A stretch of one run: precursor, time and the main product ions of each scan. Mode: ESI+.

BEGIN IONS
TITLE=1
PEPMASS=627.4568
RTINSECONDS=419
257.2483 100
177.1109 76
221.1376 67
301.2768 48
133.0865 41
561.3975 40
265.1644 36
459.2735 36
134.0903 35
258.2503 35
309.1906 27
213.2221 25
353.2156 23
415.2557 18
562.3993 16
123.0834 16
134.1070 16
194.2428 16
END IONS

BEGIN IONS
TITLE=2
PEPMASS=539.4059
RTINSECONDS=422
257.2490 100
371.2266 90
177.1121 72
213.2174 64
117.0922 61
113.1318 54
133.0858 54
265.1598 43
301.2778 40
111.1167 35
495.3983 32
309.2038 32
372.2298 30
169.1959 27
283.1730 26
345.3072 26
353.2663 26
490.3214 26
END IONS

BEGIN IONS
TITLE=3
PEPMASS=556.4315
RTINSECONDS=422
539.4173 100
540.4196 49
257.2541 34
301.2732 29
327.1989 19
451.3538 18
371.2212 17
177.1132 14
132.9638 14
197.1914 14
526.1535 14
90.9959 12
515.1226 12
482.3243 11
530.7380 11
88.0264 11
337.3526 11
405.3928 11
END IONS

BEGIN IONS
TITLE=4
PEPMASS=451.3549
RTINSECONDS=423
133.0852 100
283.1728 56
257.2472 52
177.1104 40
239.1470 31
213.2208 28
385.1790 27
301.2728 23
284.1855 22
385.2865 17
363.3105 17
316.2525 15
265.1777 15
377.2072 15
133.1090 14
134.0956 14
178.1129 14
195.1228 13
END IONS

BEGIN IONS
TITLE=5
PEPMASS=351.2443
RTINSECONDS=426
351.2492 100
349.2622 22
309.2013 21
183.2139 19
100.8664 18
349.1263 18
335.2941 18
294.2175 17
301.1817 17
204.8555 16
265.1393 15
276.0378 15
330.2076 15
209.1624 14
308.2449 14
334.2963 14
349.3048 14
331.3116 13
END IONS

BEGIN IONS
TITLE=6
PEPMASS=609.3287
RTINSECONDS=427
607.3234 100
325.2000 23
607.3861 17
343.2605 9
332.2036 7
606.4270 7
129.0797 7
549.3965 7
286.9132 7
458.7365 7
583.0375 7
216.0226 6
273.1948 6
362.7868 6
263.2436 6
312.2555 6
409.4990 6
251.1406 6
END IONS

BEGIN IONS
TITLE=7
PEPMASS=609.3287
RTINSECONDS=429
607.3221 100
609.3354 87
606.4442 13
606.3724 10
139.1598 8
338.1060 7
311.2520 7
506.1946 6
531.3661 6
283.2701 6
477.2409 6
230.7816 6
566.3140 6
409.3415 5
309.1714 5
332.1053 5
366.3853 5
249.1258 5
END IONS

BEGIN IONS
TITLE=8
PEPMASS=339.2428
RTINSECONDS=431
337.1060 100
231.2110 44
141.1318 33
101.1003 32
245.2111 29
337.1520 29
116.9377 28
107.0510 27
318.7776 27
318.1595 26
318.3193 26
109.0641 26
193.0819 26
295.2386 25
137.1315 24
293.2218 24
280.3329 23
301.2607 21
END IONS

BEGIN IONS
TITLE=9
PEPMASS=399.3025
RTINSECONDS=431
399.3070 100
311.2935 9
397.2983 5
356.8363 4
281.1735 4
160.0389 4
313.2970 4
198.0194 4
339.1240 4
357.1747 4
213.0757 3
286.1817 3
245.0429 3
283.2594 3
157.0167 3
316.9361 3
271.1520 3
247.2506 3
END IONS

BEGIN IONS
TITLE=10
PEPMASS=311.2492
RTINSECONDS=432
311.2535 100
165.0938 17
155.8268 14
163.1509 13
239.2474 13
254.7361 13
106.0259 12
169.1514 12
276.1566 11
293.1530 11
185.1531 10
218.8838 10
228.1164 10
119.9137 9
124.9233 9
251.2033 9
309.1397 8
293.7667 8
END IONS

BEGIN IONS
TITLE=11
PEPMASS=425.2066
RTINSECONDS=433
385.1699 100
410.3003 92
368.6631 90
348.2487 83
421.3598 83
144.0862 80
323.2244 80
386.1700 80
299.1950 78
385.2198 76
423.4911 76
123.1191 75
423.3611 71
199.2537 69
365.1975 68
189.2049 64
342.6554 64
222.0281 58
END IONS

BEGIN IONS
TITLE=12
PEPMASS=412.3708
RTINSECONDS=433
311.2930 100
312.2942 33
396.3626 26
367.2428 25
409.7594 25
313.3118 20
105.0669 19
286.1076 18
309.2167 18
351.2525 18
162.1355 18
298.6892 17
185.1531 17
189.1200 17
365.2583 17
253.2168 16
173.1272 16
206.8141 16
END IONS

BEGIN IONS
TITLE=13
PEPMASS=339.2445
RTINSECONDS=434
339.2486 100
337.1051 34
258.3035 13
193.1071 12
323.2964 11
275.2777 11
279.2181 10
184.1796 9
320.2652 9
332.1925 9
148.1183 9
227.1287 9
249.2233 9
200.2046 8
257.0798 8
261.9888 8
183.0065 8
199.0315 8
END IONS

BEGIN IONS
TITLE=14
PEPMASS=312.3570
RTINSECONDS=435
225.9065 100
252.1698 89
277.9823 81
147.0231 76
294.1560 74
215.1370 71
307.8431 69
303.1919 68
270.1340 66
149.0616 63
308.0911 60
125.1037 58
248.0370 56
279.0252 56
185.1750 55
257.1979 55
273.0631 52
222.9843 47
END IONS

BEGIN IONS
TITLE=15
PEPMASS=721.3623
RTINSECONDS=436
601.4260 100
719.4430 90
365.1337 88
283.1701 85
361.1966 79
719.4962 79
196.0725 75
347.2511 72
681.3699 72
543.3628 69
394.2385 62
109.0935 60
433.2383 60
375.1930 58
151.0347 57
156.9497 57
296.2047 57
446.2432 57
END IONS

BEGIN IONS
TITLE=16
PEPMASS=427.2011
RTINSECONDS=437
311.2935 100
385.1777 81
425.2911 72
424.7744 58
142.9449 57
161.0225 55
425.2133 55
303.2784 53
369.2368 53
109.0975 52
261.1775 47
147.1099 44
386.1743 44
401.3474 43
406.3551 43
425.3283 43
296.9445 42
122.0988 41
END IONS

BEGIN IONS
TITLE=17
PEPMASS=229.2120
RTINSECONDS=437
229.2156 100
100.0783 19
128.0820 17
159.1162 17
175.1471 15
125.0926 15
END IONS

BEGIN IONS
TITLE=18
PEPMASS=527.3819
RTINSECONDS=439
451.3213 100
481.2671 84
367.2469 83
214.0232 73
243.2114 73
313.2091 70
428.1983 70
461.0966 67
119.0805 66
322.8884 66
124.9924 64
283.2367 63
189.0863 60
413.9208 60
133.0625 57
146.9169 57
299.1230 57
231.1277 56
END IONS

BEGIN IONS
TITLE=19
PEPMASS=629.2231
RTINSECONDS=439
467.3360 100
591.3954 85
225.1771 84
397.2788 84
569.6144 77
93.1117 74
285.2130 74
625.4534 74
313.3043 73
427.2257 71
301.1643 69
437.3279 69
419.2628 66
105.0323 65
121.1046 65
341.2682 65
361.2377 61
627.3911 61
END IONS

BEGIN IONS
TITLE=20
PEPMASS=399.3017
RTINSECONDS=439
399.3062 100
293.2145 5
268.1780 5
341.2939 5
292.3087 5
343.9095 4
242.0891 4
311.2959 4
363.9095 4
372.3028 4
307.0055 4
397.2974 4
293.2758 4
368.1476 4
231.0388 4
381.3862 4
312.1393 3
365.3208 3
END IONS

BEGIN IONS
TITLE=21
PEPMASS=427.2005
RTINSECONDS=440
385.1797 100
311.2884 95
293.0409 68
425.2824 66
425.2013 61
149.0184 60
111.1129 56
242.1078 56
285.1729 56
409.3338 55
288.9124 51
239.1501 49
272.2777 49
327.2630 48
341.7686 48
383.2154 48
270.0883 40
282.2930 40
END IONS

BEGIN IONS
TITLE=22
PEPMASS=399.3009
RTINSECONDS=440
397.2871 100
283.2626 94
352.3542 53
372.1225 44
284.2627 38
359.2093 36
380.2406 36
188.8139 31
385.6623 31
311.2925 29
238.1723 28
107.0821 26
303.2875 26
296.2934 26
381.3825 24
331.3044 23
355.2369 23
381.2465 23
END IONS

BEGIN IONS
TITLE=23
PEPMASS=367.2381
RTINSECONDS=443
365.1357 100
365.2694 29
183.1357 18
365.2169 17
280.1734 16
301.2231 16
331.6559 15
305.1480 15
339.3076 14
151.8158 13
341.9120 13
120.9295 13
231.2294 13
298.8581 13
310.2153 12
324.1594 12
303.1468 11
226.0411 11
END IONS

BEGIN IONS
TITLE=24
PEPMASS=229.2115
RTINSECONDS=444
229.2153 100
103.0744 31
95.0908 22
128.9554 18
159.1416 18
213.1044 18
131.1138 15
175.1237 15
186.9589 13
117.0543 12
211.2056 11
209.1885 5
END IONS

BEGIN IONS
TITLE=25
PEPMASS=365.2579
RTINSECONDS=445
353.7833 100
328.9253 93
145.0294 89
165.9264 88
288.9398 88
159.9662 82
239.2396 81
150.1042 77
339.4181 75
347.2993 68
363.2498 68
359.2022 65
316.7491 61
257.8498 60
281.1041 60
226.9580 58
358.3615 58
344.1700 56
END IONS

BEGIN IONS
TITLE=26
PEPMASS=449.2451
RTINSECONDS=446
369.2970 100
370.2975 21
332.2833 12
375.1040 12
402.9082 11
307.3719 10
288.1720 10
377.2194 10
183.8421 10
137.0572 10
446.3395 10
431.3275 9
325.2749 8
350.1125 8
324.2526 8
403.3238 8
218.9312 8
401.3517 7
END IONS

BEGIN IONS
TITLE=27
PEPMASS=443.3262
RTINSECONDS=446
311.2968 100
219.1905 76
377.2721 74
440.9944 72
163.0138 71
290.8881 68
369.8109 64
347.3112 63
343.0908 58
437.7028 58
261.0683 57
406.8490 57
296.1872 56
251.0933 54
284.2292 54
313.2198 53
399.2491 53
395.3612 51
END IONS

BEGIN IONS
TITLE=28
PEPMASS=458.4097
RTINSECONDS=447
339.3255 100
340.3314 45
279.1714 38
168.1047 35
102.0914 33
418.9123 33
143.9048 32
340.0704 32
297.7751 30
313.1879 30
107.0985 30
253.0776 30
221.0861 28
349.2413 28
456.2559 28
456.3945 28
355.2816 26
438.3606 26
END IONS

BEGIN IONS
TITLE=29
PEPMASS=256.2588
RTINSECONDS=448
256.2609 100
141.0681 24
115.0835 20
171.1037 18
191.8589 18
119.0870 17
189.1256 15
178.9872 14
198.2296 14
238.2274 14
184.9961 11
233.0427 11
239.1529 10
221.1187 9
234.8937 8
131.0840 7
241.9280 5
END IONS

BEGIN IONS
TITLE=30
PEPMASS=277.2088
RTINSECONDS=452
274.7524 100
243.2204 98
216.1040 84
275.1254 74
263.9830 58
END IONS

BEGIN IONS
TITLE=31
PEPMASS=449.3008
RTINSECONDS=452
449.3059 100
351.1994 64
438.8102 40
351.7026 39
446.7768 38
447.2872 30
416.7747 28
276.1497 26
298.1595 26
144.0766 25
232.1258 25
388.8144 25
415.2616 25
348.2039 24
286.2152 23
359.2275 23
341.2676 23
133.0853 22
END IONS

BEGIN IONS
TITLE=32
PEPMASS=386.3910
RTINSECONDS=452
386.3959 100
368.3899 37
338.3746 11
119.0890 9
364.1938 8
313.9982 8
351.2709 8
274.0799 7
301.7928 7
214.0491 7
173.1323 7
210.7539 7
277.2622 7
368.3075 6
353.3069 6
123.1146 6
211.2396 6
219.0722 6
END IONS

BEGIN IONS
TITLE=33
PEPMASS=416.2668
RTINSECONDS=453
405.2856 100
199.1262 95
307.1694 91
254.1297 71
407.7521 56
318.1997 55
307.6716 54
155.0959 53
142.9583 52
399.3478 52
102.0672 50
287.1858 48
197.7757 46
296.1799 46
300.2804 46
339.2631 46
405.7807 46
296.3306 45
END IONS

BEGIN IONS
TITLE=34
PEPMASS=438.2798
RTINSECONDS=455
428.3180 100
184.9016 71
340.2176 67
436.2591 67
107.0821 62
269.9280 61
331.2102 61
427.8074 57
188.1062 55
142.9396 54
180.8964 54
141.9561 53
427.3094 53
135.1208 52
310.1909 48
313.1530 48
423.3083 48
241.2507 46
END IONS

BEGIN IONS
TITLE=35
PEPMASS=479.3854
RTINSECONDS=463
479.3925 100
283.1735 78
177.1122 73
133.0862 65
285.2753 46
197.2272 30
241.2537 26
175.0917 24
329.3061 23
239.1498 23
477.3265 20
179.1284 20
111.1149 19
265.1606 18
459.3841 18
385.1930 17
459.3500 17
113.1296 17
END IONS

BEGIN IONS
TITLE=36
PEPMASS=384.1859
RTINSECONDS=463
272.0687 100
382.3739 67
228.0744 60
262.1593 60
377.0567 60
379.2086 60
332.2177 59
203.9931 52
251.0804 51
268.0833 51
273.0629 50
285.9158 50
302.1598 49
100.9723 48
351.1035 44
342.1768 40
368.4148 39
375.1923 39
END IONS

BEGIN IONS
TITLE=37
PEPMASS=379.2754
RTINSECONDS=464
337.1625 100
377.3031 87
361.3020 81
172.1206 77
112.9837 73
275.8096 73
339.8247 71
201.0277 67
377.2430 65
311.1414 64
243.9538 60
182.9203 56
188.9724 56
209.9316 56
326.9856 52
269.1436 50
371.2168 48
254.1649 40
END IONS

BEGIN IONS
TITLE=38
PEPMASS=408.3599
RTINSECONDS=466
391.3403 100
392.3437 31
237.1626 10
376.6858 10
392.3904 9
269.9081 9
393.3520 9
341.2386 8
217.1207 8
308.0490 8
195.1232 7
265.2265 7
177.1162 7
133.0877 7
137.0267 7
349.2896 7
197.0320 6
304.7567 6
END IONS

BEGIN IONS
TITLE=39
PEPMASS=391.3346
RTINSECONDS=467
325.2645 100
133.0848 89
195.1237 89
196.1332 65
240.7712 60
197.1184 59
205.0203 57
383.1990 55
222.0843 54
195.0254 51
285.2898 49
307.2003 47
262.1429 44
389.2736 42
350.3165 41
205.1343 38
257.2580 37
113.0554 36
END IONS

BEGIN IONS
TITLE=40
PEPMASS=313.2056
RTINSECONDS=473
313.2092 100
311.2567 72
105.0364 28
292.3290 23
149.0572 21
234.2479 20
305.2225 18
143.1132 17
243.2207 15
304.9166 15
311.1604 13
END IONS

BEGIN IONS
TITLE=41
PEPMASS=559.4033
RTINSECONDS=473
559.4085 100
292.2405 24
283.1529 22
534.6425 21
348.2415 20
515.3845 20
222.9664 19
193.1208 18
266.1349 18
540.3828 18
542.4390 18
493.3537 17
435.2325 17
291.2212 16
291.7202 16
444.2308 16
399.3363 16
484.1662 15
END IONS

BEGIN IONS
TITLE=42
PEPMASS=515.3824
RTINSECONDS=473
513.3539 100
455.3533 85
346.4091 80
485.3187 75
349.8590 73
500.3099 73
340.2320 72
483.3126 70
497.3449 68
244.1808 67
309.2834 65
449.1938 65
391.1929 63
219.2463 62
353.2363 62
383.2386 62
512.3481 62
229.1729 60
END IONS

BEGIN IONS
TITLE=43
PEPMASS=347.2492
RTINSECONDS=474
308.7238 100
345.1608 95
286.9028 88
285.0213 86
281.6877 84
107.0408 80
189.9394 80
307.2600 80
233.0913 77
276.2592 77
281.1769 75
327.2867 71
312.2059 70
171.1453 66
233.1612 66
213.1272 62
253.2608 62
302.2116 62
END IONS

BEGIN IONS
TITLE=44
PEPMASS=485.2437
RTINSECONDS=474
483.3142 100
375.6782 82
470.3481 73
450.7567 70
289.1287 68
467.3271 68
483.3720 65
257.2168 62
478.0368 62
483.4205 61
277.2459 59
482.4727 58
313.2759 56
146.1073 55
213.1069 55
482.3940 52
309.2833 48
443.2664 48
END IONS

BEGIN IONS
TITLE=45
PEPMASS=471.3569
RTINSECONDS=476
469.3218 100
109.1017 78
151.0761 77
235.1289 72
270.9788 69
413.3625 68
435.9848 66
244.2245 62
469.3463 62
313.2834 58
165.0634 55
303.1712 55
340.2910 54
468.4212 54
405.2929 51
465.6770 51
437.3407 48
239.1809 46
END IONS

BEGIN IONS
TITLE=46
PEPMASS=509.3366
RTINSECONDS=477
467.3664 100
427.3494 94
335.3197 92
293.2113 88
281.1806 85
274.1793 83
455.3036 79
491.4638 77
373.2561 75
240.9572 71
295.1469 71
486.3419 71
468.3221 69
507.3757 69
441.2704 65
465.3205 65
506.3474 65
448.2970 63
END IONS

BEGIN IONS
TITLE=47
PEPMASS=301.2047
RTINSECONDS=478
258.2494 100
257.2777 43
257.2458 40
275.2678 40
292.1726 40
235.1318 39
215.2012 37
276.2551 37
105.0711 36
240.2316 36
238.2306 35
237.0462 29
258.0636 29
276.2675 26
213.0199 24
259.8861 16
END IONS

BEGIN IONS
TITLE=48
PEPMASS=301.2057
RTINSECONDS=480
258.2502 100
301.2091 98
257.2494 42
259.2537 22
129.0930 20
109.0973 17
83.1074 17
299.2017 16
170.0507 15
239.2388 15
240.2415 15
124.1193 14
299.2443 14
276.2616 13
256.0942 13
201.1827 13
199.7652 11
219.2077 11
END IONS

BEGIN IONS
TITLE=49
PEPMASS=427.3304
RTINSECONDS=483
425.2770 100
402.3731 73
311.3047 68
397.4576 68
151.0957 66
155.1074 65
378.8138 59
379.2826 58
381.1455 57
387.2822 57
248.2534 54
407.3952 54
214.1864 51
274.0376 51
283.9642 51
375.0424 49
270.0752 47
153.0888 44
END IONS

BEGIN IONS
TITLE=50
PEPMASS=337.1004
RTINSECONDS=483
337.1032 100
277.1004 13
135.1231 12
222.1382 12
335.2176 12
243.1464 11
335.2578 11
321.3240 11
158.8152 11
244.1965 10
272.7903 8
247.7206 7
286.7784 6
END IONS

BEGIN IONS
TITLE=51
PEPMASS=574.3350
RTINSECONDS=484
540.3505 100
540.8597 98
541.3511 29
541.8617 16
519.0919 15
142.9380 15
501.4147 15
560.1171 15
175.0075 14
223.1300 14
518.0585 14
571.3686 13
135.8203 13
289.1492 13
389.7928 13
453.3581 13
462.2727 13
571.4364 13
END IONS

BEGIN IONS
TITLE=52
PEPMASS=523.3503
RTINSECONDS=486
521.3384 100
519.8415 54
470.4519 36
211.1011 34
184.8933 33
510.1744 33
385.2478 32
267.2368 30
301.1746 30
302.2913 29
279.2779 28
467.3273 27
142.9347 26
216.1043 26
309.2834 26
423.2169 26
482.3985 26
260.9106 25
END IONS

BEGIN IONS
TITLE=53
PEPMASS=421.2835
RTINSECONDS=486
419.3318 100
135.0860 94
405.3593 94
171.1401 86
379.2728 82
162.1331 80
273.2932 76
288.1516 76
177.1573 75
195.1202 73
149.0256 71
288.1752 67
169.1023 63
245.1490 63
377.3970 63
418.9612 63
233.1430 61
262.0563 59
END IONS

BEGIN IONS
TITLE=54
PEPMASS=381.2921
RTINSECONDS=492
381.2954 100
315.2310 20
201.1655 12
142.1264 10
218.1361 10
158.9652 9
379.2969 9
153.1351 9
229.1663 9
257.1237 9
339.1664 8
310.2880 7
180.2138 7
317.2225 6
335.3295 5
186.0720 5
341.1753 5
339.2150 5
END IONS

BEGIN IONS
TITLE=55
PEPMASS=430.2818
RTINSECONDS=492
430.2870 100
226.9503 21
311.2926 21
419.8039 9
307.1721 9
428.3166 9
90.9729 9
158.9593 8
235.1250 8
276.2917 8
316.2307 8
324.3233 8
309.2896 7
357.3170 7
323.2346 7
428.3771 7
312.2982 7
191.1781 7
END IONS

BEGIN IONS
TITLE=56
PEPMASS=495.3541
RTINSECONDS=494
109.0642 100
355.3304 93
226.9532 89
95.0926 87
493.4062 85
493.3127 82
296.2213 78
362.9266 74
380.2558 74
427.2926 70
298.2286 69
381.2838 69
430.2888 69
287.2097 67
308.1992 67
294.9380 65
474.3668 65
493.3713 65
END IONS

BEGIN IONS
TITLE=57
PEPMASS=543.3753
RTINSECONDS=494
540.2927 100
410.3005 94
259.1549 89
247.1756 87
381.2880 87
142.9156 85
103.8485 83
509.3071 80
338.1902 76
445.2759 76
191.1758 74
527.3228 74
251.0521 69
269.1925 69
271.2669 69
376.1375 67
433.3121 67
523.3767 63
END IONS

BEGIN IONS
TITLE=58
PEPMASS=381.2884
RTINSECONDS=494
381.2931 100
315.2236 41
233.0245 22
283.8868 22
379.2048 22
250.1384 21
107.9653 19
151.1127 18
297.9640 18
379.2629 18
174.9021 17
379.0730 16
357.1787 16
364.3006 16
264.9284 14
345.2062 14
316.2315 13
378.0003 9
END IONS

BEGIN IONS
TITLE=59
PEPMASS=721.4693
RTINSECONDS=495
718.4802 100
316.7311 76
719.5225 74
717.6996 60
324.1381 58
311.2961 57
584.3022 57
158.9633 55
691.0986 55
718.9918 55
359.2623 54
427.3507 51
481.3068 50
701.8453 50
655.1784 49
700.4698 48
580.8530 46
718.4250 46
END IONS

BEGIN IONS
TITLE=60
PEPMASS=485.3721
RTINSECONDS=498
483.2350 100
482.8269 70
247.2413 67
111.0834 54
483.3781 50
190.0958 46
483.3339 46
482.3475 39
372.0146 38
425.3610 37
201.9883 36
467.3659 36
175.1417 34
206.8972 34
465.4144 32
270.0291 26
304.8053 26
437.3443 26
END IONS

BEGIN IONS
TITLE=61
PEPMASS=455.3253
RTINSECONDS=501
453.3302 100
415.3434 45
452.0848 41
405.7977 39
427.8027 39
387.9443 35
105.0711 34
176.1442 34
305.1983 30
452.8215 29
104.0210 25
241.0621 24
452.3430 24
452.9443 23
329.2932 20
200.8839 19
415.2867 17
159.1113 16
END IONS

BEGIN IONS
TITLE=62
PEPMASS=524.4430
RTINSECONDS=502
507.4220 100
508.4215 36
524.4367 21
223.0884 20
163.0824 20
388.8425 20
181.1185 17
133.0878 17
283.1794 17
456.2586 17
505.3221 17
509.3816 16
135.1022 16
455.2389 15
178.0885 15
221.1455 15
492.5761 15
522.3439 15
END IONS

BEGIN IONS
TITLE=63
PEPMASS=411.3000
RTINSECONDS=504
174.9494 100
290.0125 92
393.3463 90
165.1091 83
273.2108 77
337.9923 77
149.0862 73
270.9488 72
388.3241 72
390.7242 70
201.1658 65
391.8660 60
261.2126 58
343.0017 57
224.1238 55
278.2209 52
345.3242 52
128.8512 50
END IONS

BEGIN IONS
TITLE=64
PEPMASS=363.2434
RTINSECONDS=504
226.9523 100
356.2650 47
92.9292 44
158.9552 44
267.2170 39
163.0847 35
345.7571 34
360.6928 33
251.1213 32
316.1251 24
361.2222 24
282.8914 14
END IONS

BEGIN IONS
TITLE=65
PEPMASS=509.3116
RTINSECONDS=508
506.3561 100
507.3589 89
380.2871 77
501.2677 70
358.2592 67
507.6687 67
435.2535 65
503.0294 63
500.0919 59
507.4157 59
127.0816 58
501.9836 58
505.3668 58
233.8487 57
487.3291 54
502.3065 54
343.2271 53
451.3319 52
END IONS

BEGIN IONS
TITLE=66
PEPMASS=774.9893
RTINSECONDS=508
708.9589 100
773.0267 69
447.3098 64
771.9876 59
709.4612 55
483.3959 49
742.9786 48
218.9282 47
388.4227 47
579.8361 47
236.1064 46
738.4627 45
771.3663 45
366.1189 44
477.2759 44
227.9483 43
739.0127 43
195.1064 42
END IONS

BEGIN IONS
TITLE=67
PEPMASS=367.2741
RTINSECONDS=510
365.1360 100
259.0812 10
365.1755 10
203.1866 9
333.3141 9
267.0838 9
301.2021 8
365.2661 7
252.8496 7
253.8729 7
243.0903 5
291.3463 5
323.2531 5
333.9030 3
227.0595 2
END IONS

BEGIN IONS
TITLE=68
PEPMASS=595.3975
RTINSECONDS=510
593.4360 100
592.9315 66
593.3636 58
592.4342 49
264.1288 45
479.9753 44
581.4855 44
139.0706 41
584.4265 41
283.2566 38
345.8091 38
389.8712 36
354.3143 33
409.3293 32
185.8905 31
249.2891 29
456.8281 29
327.8894 28
END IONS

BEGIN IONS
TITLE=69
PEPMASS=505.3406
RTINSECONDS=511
505.3457 100
480.3058 27
480.2932 24
479.9695 23
109.0995 22
228.9529 21
344.7661 21
503.2522 19
425.2665 19
465.3457 18
469.3558 18
503.3594 18
216.8539 17
395.2223 17
473.3269 17
477.9671 16
414.7876 15
438.2354 15
END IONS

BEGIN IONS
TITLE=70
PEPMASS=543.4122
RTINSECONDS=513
543.4152 100
541.3500 21
142.9372 18
414.4593 18
442.2947 17
336.9175 17
348.9399 17
230.0051 16
431.2842 16
409.1642 15
458.2074 15
285.2801 15
532.8122 15
541.4204 14
500.3319 13
163.1051 12
541.2713 12
188.9887 11
END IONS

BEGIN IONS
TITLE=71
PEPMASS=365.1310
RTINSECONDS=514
365.1359 100
226.9478 21
363.2659 11
153.0762 8
149.9989 7
303.2918 7
314.0687 6
233.1123 6
294.9479 6
361.1161 6
184.8849 6
158.9755 5
297.9705 5
309.2200 5
284.8262 3
129.9356 3
END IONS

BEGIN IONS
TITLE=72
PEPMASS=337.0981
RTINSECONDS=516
337.1026 100
156.1449 16
169.0891 13
165.0885 12
201.1290 12
335.2278 11
82.0800 9
190.8647 7
245.2390 3
END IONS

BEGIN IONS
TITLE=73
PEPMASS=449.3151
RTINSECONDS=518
259.0192 100
447.3094 87
226.0414 81
446.3021 81
447.3876 79
447.3497 74
389.1570 66
433.3336 66
447.2024 66
401.6790 62
294.2212 60
297.6828 60
433.3667 51
180.0596 49
446.3946 49
411.2532 47
445.0247 19
END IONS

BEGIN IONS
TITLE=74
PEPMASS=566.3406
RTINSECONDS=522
532.3568 100
532.8593 97
430.9119 30
533.3628 27
226.9507 19
563.3651 18
563.4105 15
533.8640 14
559.6370 12
478.8163 12
518.3529 11
564.6954 11
292.9589 11
564.3768 11
185.1559 10
564.5157 10
158.9645 10
563.2727 10
END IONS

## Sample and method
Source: Homo sapiens
Acquired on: maXis
Study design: Skin swabs from many body sites of two healthy volunteers were analysed by LC-MS/MS to map the molecular composition of the skin surface in 3D. Beauty products used by the subjects and blanks are also included.
Sample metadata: material: skin swab; method: electrospray ionization (positive), C18 reverse phase, maXis Impact; clinical group: healthy; extract: ethanol-water (1:1)
Study: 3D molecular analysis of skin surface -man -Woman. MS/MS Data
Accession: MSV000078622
